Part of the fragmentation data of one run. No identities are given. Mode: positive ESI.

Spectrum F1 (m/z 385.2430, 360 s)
126.0964:721 156.0493:999 157.0078:965 223.0752:782 226.0828:486 254.8772:991 259.1547:730 266.1542:678 300.8655:852 304.0238:713 338.0271:913 348.9201:652 350.8181:365 351.1828:556 355.1443:721 358.1598:791 361.6924:122 369.1917:539 373.1911:156

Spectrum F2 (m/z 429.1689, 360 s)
218.9590:81 225.1499:74 241.1423:71 243.1689:125 259.1568:135 261.1771:88 269.1790:80 280.1777:86 298.2742:73 305.1993:144 307.2664:78 322.3076:81 323.3189:471 324.3136:111 331.2119:198 347.1869:144 378.8910:97 393.1604:211 411.0038:72 411.1721:999 412.1704:131 413.1771:96

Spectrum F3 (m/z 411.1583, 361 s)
145.0501:142 225.1501:200 239.1053:112 241.0973:143 241.1612:197 243.1641:404 253.0385:146 261.1733:477 262.1823:197 269.1815:177 277.1782:124 287.1869:316 313.2072:118 314.2036:254 329.1943:200 331.2141:999 332.2388:143 333.4013:118 349.2240:588 393.1660:497 394.1624:124 403.1630:132

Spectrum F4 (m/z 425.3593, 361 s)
322.3101:999 323.3117:175 409.1372:33

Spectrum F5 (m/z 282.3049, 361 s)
123.0415:889 163.9633:715 204.0730:211 207.2197:752 221.0826:696 251.9016:715 261.0601:816 261.1454:504 262.9205:999 263.2027:880 269.9155:641 272.9208:742

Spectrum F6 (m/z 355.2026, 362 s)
85.0988:56 89.0561:40 107.0700:999 107.1192:70 108.0732:101 125.0804:106 167.0494:65 180.1695:45 187.0229:96 188.0324:46 230.2181:46 254.2622:50 256.1231:39 275.2558:215 287.0909:54 288.9221:58 308.9071:38 318.2143:61 331.2357:39 338.8856:57 338.9266:39 355.2000:55

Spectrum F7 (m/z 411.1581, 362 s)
241.1441:196 243.1618:229 259.1605:160 261.1713:329 268.0567:149 287.1891:295 288.2001:202 292.0173:110 297.2045:102 303.1745:106 311.1848:117 312.1922:110 331.2162:999 341.2376:108 349.2232:101 350.2235:169 366.8671:108 393.1572:351 394.1598:114 395.1846:152 409.2895:177 409.3956:109

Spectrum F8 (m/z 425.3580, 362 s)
117.0918:62 183.0939:68 231.2199:95 255.1472:97 291.9026:57 299.8993:90 307.2610:44 320.1136:41 322.3112:999 323.3119:221 324.3170:127 327.8717:65 338.8910:45 341.1642:61 342.8958:39 349.2294:57 360.3679:73 380.4102:46 382.9916:39 383.9909:68 407.1260:57 423.0104:39

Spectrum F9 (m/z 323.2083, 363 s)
184.0752:669 239.2281:611 263.2398:652 279.0816:636 279.1632:710 283.1855:669 289.1466:999 317.0021:446 321.0862:479 321.2905:594

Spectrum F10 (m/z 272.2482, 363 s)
85.1001:141 123.1165:116 135.1132:135 171.1345:120 181.1508:108 197.1825:132 209.0437:56 211.9189:246 217.9432:106 237.2296:136 253.1776:130 255.2307:310 256.2358:125 270.2753:165 270.3128:999

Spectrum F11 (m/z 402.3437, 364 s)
283.2627:999 284.2665:211

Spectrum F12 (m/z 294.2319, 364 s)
100.9387:147 145.1019:606 161.1313:631 163.0821:188 166.1931:147 177.1245:598 177.1546:442 180.1503:393 182.8380:311 194.9075:565 206.9851:663 213.1062:581 221.1181:524 226.9596:868 249.2215:950 252.0815:892 265.1484:442 270.0597:508 273.1341:197 277.2216:614 281.9443:999 283.0709:679

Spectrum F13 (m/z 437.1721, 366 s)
243.1613:163 259.1538:139 261.1692:225 269.1751:95 279.1862:116 305.2014:187 331.2147:159 341.2745:205 342.2687:95 357.2264:111 358.2581:96 363.3250:95 375.2430:212 376.2477:126 377.2514:117 383.1510:140 384.1703:92 419.1163:107 419.1761:999 420.1791:108 421.2285:123 422.1758:128

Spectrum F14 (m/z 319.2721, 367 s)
85.1087:219 89.0584:308 133.0781:171 147.0943:187 150.0649:194 151.0954:999 151.1368:135 152.1040:166 155.1018:185 199.1583:173 205.9202:310 241.9439:221 251.9168:203 263.9676:155 285.0983:144 296.9224:43 301.2537:119 308.9060:178 317.1378:103 317.2090:344

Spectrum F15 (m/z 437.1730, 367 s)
131.0546:56 222.9868:60 226.1552:52 234.1035:54 243.1596:153 261.1727:52 279.1838:134 287.1882:176 323.2034:59 331.2188:191 332.2109:56 357.2386:74 365.1460:164 375.2401:359 383.1613:185 393.2489:64 401.1706:221 415.0040:53 419.1766:999 420.1783:174 421.1745:160 421.2280:193

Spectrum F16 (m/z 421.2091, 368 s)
276.9956:36 295.0120:33 341.2648:999 342.2687:309 383.1580:46 412.6787:48 419.1757:302 419.3366:31

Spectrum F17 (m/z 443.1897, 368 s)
177.1136:101 193.0635:90 195.1200:97 213.1130:92 277.0039:111 313.1660:164 358.8855:89 363.2425:166 363.3079:249 365.1494:168 369.1263:108 370.0837:103 383.1564:166 399.1657:100 407.2187:102 419.1770:543 423.1657:91 429.3275:102 432.5228:147 437.1916:999 438.1826:252 441.3206:88

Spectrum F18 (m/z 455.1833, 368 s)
150.1423:137 243.1587:204 264.2373:134 269.1858:190 287.1907:190 305.1936:195 331.2098:207 334.9264:166 349.2545:153 357.2293:170 374.2121:170 375.2405:294 393.2076:170 411.1768:131 434.6809:141 436.1961:154 437.1844:999 438.1778:201 440.1555:141 441.2174:134 441.7688:150 445.1219:163

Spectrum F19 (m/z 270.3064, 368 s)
111.1174:999 121.0996:596 154.1857:165 231.2103:724 251.2358:522 267.1197:412 267.9074:678

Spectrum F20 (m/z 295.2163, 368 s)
95.0491:210 124.0112:134 134.9013:205 137.1297:122 151.1226:142 153.0885:215 163.1440:200 191.1416:215 195.0247:127 201.0387:165 230.9358:215 257.1588:157 276.2006:35 276.8277:170 277.1609:51 277.2142:999 278.2191:251 280.1226:271 287.0737:269 292.8613:162

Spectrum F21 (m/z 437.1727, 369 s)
93.0673:44 105.0401:44 184.9336:52 243.1657:71 259.0071:48 277.0005:75 290.2146:38 331.2139:51 357.2245:49 365.1481:212 366.1459:67 375.2435:154 376.2528:43 383.1579:117 401.1680:197 416.2441:43 419.1775:999 419.3494:76 420.1782:227 421.1786:100 434.1468:40 435.2198:88

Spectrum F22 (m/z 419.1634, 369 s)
177.1220:130 222.9712:314 242.1776:138 259.0044:163 259.9926:128 265.1415:118 277.0067:190 280.0065:132 284.8645:169 295.8605:200 319.2021:136 341.2677:999 365.1548:385 383.1607:411 383.2726:147 385.2912:139 390.0144:119 395.0013:132 401.1772:499 403.2111:169 403.2339:113 417.2281:113

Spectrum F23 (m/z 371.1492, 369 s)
147.0649:216 154.9326:316 172.9384:160 190.9480:213 214.2159:227 249.0615:173 268.1186:373 268.2588:999 270.8701:250 295.2293:50 337.0250:250 364.8745:430 369.1604:187 369.2250:216

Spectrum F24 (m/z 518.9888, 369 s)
131.1095:337 150.9567:357 152.0885:360 177.1131:588 190.9572:576 208.1247:341 222.1349:341 234.2382:349 247.0915:364 328.1814:400 343.0941:388 369.1820:384 391.3575:388 395.4838:780 439.2201:470 450.3600:345 452.7856:345 480.4761:455 503.4587:423 507.4988:999 516.4993:408 517.3307:384

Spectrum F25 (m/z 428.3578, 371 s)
97.0983:41 309.2783:999 310.2805:258 312.2799:30 369.1731:34 388.1755:37

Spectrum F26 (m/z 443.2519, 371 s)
89.0592:50 96.0400:34 97.1067:53 133.0895:121 195.1221:216 202.1190:40 213.2182:34 254.8802:34 257.2502:57 293.9789:38 344.8534:44 363.3104:999 364.3118:359 374.8169:40 381.2801:62 402.1625:34 406.9875:53 419.1766:70 421.1867:61 425.1945:41 437.1799:80 441.3123:41

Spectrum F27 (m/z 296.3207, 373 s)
124.0825:126 143.0839:383 161.1321:234 194.9060:230 205.7664:67 221.1870:197 222.1551:319 222.9694:167 237.2199:152 258.9305:375 277.2167:999

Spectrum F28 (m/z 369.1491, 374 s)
155.0925:587 171.0120:658 172.9443:841 190.9530:999 220.0990:114 237.2344:202 245.0813:719 268.2509:649 280.9253:202 289.2158:517 305.2370:719 323.1844:859 345.2061:701 345.8792:789 349.0975:859 349.1998:666 351.1425:359 351.8104:158 353.2646:491 359.8687:649

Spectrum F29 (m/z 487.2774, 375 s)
95.0846:62 97.0656:62 133.0832:85 158.9966:62 177.1132:64 188.0980:89 188.1595:66 239.1449:136 257.2480:79 339.8898:62 371.2231:78 379.2437:69 403.2180:69 407.2668:104 407.3351:999 408.3465:72 409.3424:109 456.4725:63 467.1982:62 476.2780:64 480.5565:72 485.2796:65

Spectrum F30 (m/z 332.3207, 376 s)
91.0528:311 92.0508:328 93.0275:344 174.0045:236 240.0218:147 240.2700:999 269.2401:138 313.1384:190 324.9023:102 330.1914:180

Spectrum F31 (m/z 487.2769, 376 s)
131.1046:111 133.0865:164 195.1244:110 220.9634:117 222.1402:116 239.1424:200 246.0951:105 255.1333:156 257.2415:164 294.2073:175 296.0792:155 299.1810:102 302.8661:128 389.7946:178 407.3352:999 408.3387:537 416.8882:140 438.8336:169 450.0829:153 450.8114:105 456.9851:147 484.1884:123

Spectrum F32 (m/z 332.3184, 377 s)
91.0515:328 217.0660:309 240.2707:999 241.2735:241 262.9328:107 270.9655:244 275.0419:56 287.9812:267 290.9035:252 307.0518:50 314.2922:166 330.3196:143

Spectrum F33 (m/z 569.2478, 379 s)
127.1608:188 155.0976:164 177.1099:164 178.1164:208 191.7850:186 199.2033:189 222.1344:164 227.2005:999 228.1991:151 232.1292:157 233.0689:239 241.1495:213 287.1970:165 313.1982:178 341.8525:165 347.1035:188 401.2632:207 419.2746:246 445.2872:318 489.3092:495 490.3142:221 556.8055:158

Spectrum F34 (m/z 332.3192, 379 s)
99.0422:942 105.0789:650 164.0679:666 181.0448:796 184.0647:560 197.7648:146 218.9338:276 236.9666:536 240.2689:999 263.2004:568 281.0014:666 295.1153:487 311.0972:788 313.2901:682

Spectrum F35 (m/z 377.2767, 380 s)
99.0504:191 140.0352:351 224.8902:206 226.1194:53 227.0569:191 227.1991:999 228.1181:246 228.2009:391 241.9885:153 243.2247:107 246.1349:135 249.0658:127 311.1873:118 314.9462:142 315.0819:82 320.9770:104 351.8600:120 352.1899:189 355.2165:182 357.2517:95 366.8623:166 375.1888:124

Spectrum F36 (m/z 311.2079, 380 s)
176.1589:999

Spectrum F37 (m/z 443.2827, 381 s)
175.1313:905 183.0559:154 241.1897:640 265.1520:589 278.0138:444 283.2707:751 296.8913:845 310.2797:726 330.1677:401 353.0412:999 365.1421:538 377.0378:205 383.1636:453 390.3407:786 401.1670:717 402.8156:863 407.1801:461 409.7532:478 419.1808:982 420.1678:974 432.8445:811 437.1988:384

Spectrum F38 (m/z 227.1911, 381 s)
97.0643:786 119.0074:854 174.0978:485 188.1105:999 206.0305:437

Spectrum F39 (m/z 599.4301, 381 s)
89.0568:56 213.1490:38 217.0761:41 221.1351:70 304.1781:39 310.6825:52 311.2203:440 312.2149:52 320.2537:39 327.2029:44 361.1760:49 370.2891:59 435.2013:54 460.2295:49 488.5844:43 493.3394:62 517.3683:999 518.3748:207 519.3822:113 520.3822:37 576.6663:55 580.1677:59

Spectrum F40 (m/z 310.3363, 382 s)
156.1063:916 164.0313:185 218.0231:597 234.8929:896 263.9134:999 269.9271:865 285.9248:793 308.3382:916

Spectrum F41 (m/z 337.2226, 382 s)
125.0290:725 129.0195:999 207.0970:683 278.2226:641 308.9071:873 335.2417:725

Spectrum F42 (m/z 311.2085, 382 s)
116.1069:999 127.0752:743 190.0758:248 190.9066:474 248.9477:620 253.0390:299 292.8992:678 294.9197:481 295.2268:401

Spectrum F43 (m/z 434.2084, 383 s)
133.0614:87 138.0495:157 164.1184:115 173.1137:118 195.9948:92 207.0602:125 258.9871:90 278.1601:98 291.1957:147 309.7996:133 323.1090:104 324.1243:198 333.1487:99 351.8312:89 379.1611:104 410.7142:121 416.2144:999 416.9687:114 417.2150:98 422.7009:92 427.8342:120 431.7116:133

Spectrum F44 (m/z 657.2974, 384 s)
89.0609:184 132.1154:197 177.1133:188 190.0754:172 221.0764:212 227.1280:159 233.0649:243 241.1563:157 255.2275:182 259.0858:326 295.2669:182 339.1929:161 377.2159:154 398.8583:161 405.8063:176 425.2361:176 456.7509:197 511.1451:152 561.3969:999 567.3104:254 646.5678:176 655.3037:159

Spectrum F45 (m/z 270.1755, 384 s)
110.9758:199 171.1043:152 172.1087:176 214.1593:999 215.1546:165 239.1494:60 248.1423:170

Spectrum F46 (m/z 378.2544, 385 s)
140.0369:999 140.1312:36 151.0759:136 157.1386:172 175.1140:96 183.9869:96 245.1059:116 291.8902:107 294.0981:41 298.2556:141 308.2566:72 311.0082:99 316.2007:80 326.3206:75 331.2943:132 335.1875:89 336.2364:195 341.2008:37 350.2747:121 351.3850:140

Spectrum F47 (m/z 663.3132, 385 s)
89.0567:517 115.0774:438 133.0858:999 177.1134:382 199.1265:363 243.1765:486 301.2726:370 335.2240:378 450.3247:382 483.5246:397 484.7460:382 532.4017:434 536.8061:483 549.2459:374 577.0546:404 583.4432:397 600.4930:426 628.6787:535 641.8935:453 655.4257:401 660.3765:423 661.4537:599

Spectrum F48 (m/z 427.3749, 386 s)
324.3255:999 325.3286:242

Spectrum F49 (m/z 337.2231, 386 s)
127.0736:464 153.0499:795 165.1165:127 191.1873:809 283.2652:507 304.1770:999 307.2661:514 335.1537:345 335.3524:556

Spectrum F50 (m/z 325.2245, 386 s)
219.1696:614 241.2184:999 301.8889:827 310.3048:721 323.2525:843

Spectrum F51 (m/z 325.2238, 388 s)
163.0242:458 183.1024:416 212.1037:125 224.0751:347 231.0580:555 235.1999:714 294.1670:687 307.8878:465 308.2206:548 308.9025:999 318.1719:534 323.1745:555

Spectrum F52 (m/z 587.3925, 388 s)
132.0997:517 133.0867:999 170.2054:529 190.0457:517 217.0916:464 218.0983:767 225.0680:547 227.1979:666 257.2405:494 260.9073:624 278.0988:470 281.2449:755 301.2731:511 330.2143:482 333.2657:529 414.9451:553 503.3436:618 551.2469:624 553.3668:476 553.8377:630 566.7916:565 585.3841:618

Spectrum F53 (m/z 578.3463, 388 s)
89.0577:475 133.0862:460 134.0699:284 135.0537:310 176.1025:332 209.0394:290 210.1138:322 232.1326:405 249.0465:322 257.1631:287 265.1656:338 284.1404:447 289.1595:306 333.2041:616 357.2182:338 402.6559:386 417.3567:332 442.0515:306 483.2746:310 556.3367:396 575.4139:999 576.4120:348

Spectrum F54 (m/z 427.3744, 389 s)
324.3255:999 325.3286:199

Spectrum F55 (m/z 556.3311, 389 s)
83.0782:411 89.0579:397 125.0994:416 132.9823:335 187.1500:425 281.0848:397 290.1600:382 316.3258:526 331.2711:349 339.2202:622 347.2383:531 368.2232:411 369.2385:344 384.2505:311 395.4753:435 397.8288:292 484.7978:507 503.0490:402 509.2458:316 513.2305:292 553.3484:999 553.8302:387

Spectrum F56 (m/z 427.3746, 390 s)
309.2828:95 324.3257:999 325.3282:259

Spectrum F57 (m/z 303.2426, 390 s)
95.0860:61 109.0992:80 111.1273:61 123.1122:46 130.9955:35 211.2057:717 211.2677:35 212.2124:45 213.0430:39 230.2135:38 247.2287:32 276.9429:43 277.0041:37 285.2415:999 286.2462:122 287.2492:36

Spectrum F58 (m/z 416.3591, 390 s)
97.0997:42 233.0641:32 263.2319:120 267.1765:57 277.8879:44 283.2600:999 284.2645:168 303.1795:43 331.1129:44 343.1833:36 387.7062:43

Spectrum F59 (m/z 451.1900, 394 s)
178.1147:124 192.1826:83 227.2002:200 246.0977:135 275.0608:85 293.2151:86 313.1802:105 340.7827:84 379.1542:267 397.1710:527 415.1837:497 421.2692:107 422.0109:93 423.2091:138 433.1929:999 433.4026:79 433.4644:125 434.2021:367 435.2015:103 435.3405:100 443.9847:107 449.1631:156

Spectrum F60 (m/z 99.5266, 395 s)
88.0232:663 90.5148:198 90.6222:133 91.0254:142 97.0298:248 99.5287:999

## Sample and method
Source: Homo sapiens
MS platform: maXis
Sample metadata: extract: ethanol-water 1:1; method: C18 reverse phase, ESI positive, maXis; clinical group: healthy; material: facial skin swab
Dataset: Shiseido skin samples
Repository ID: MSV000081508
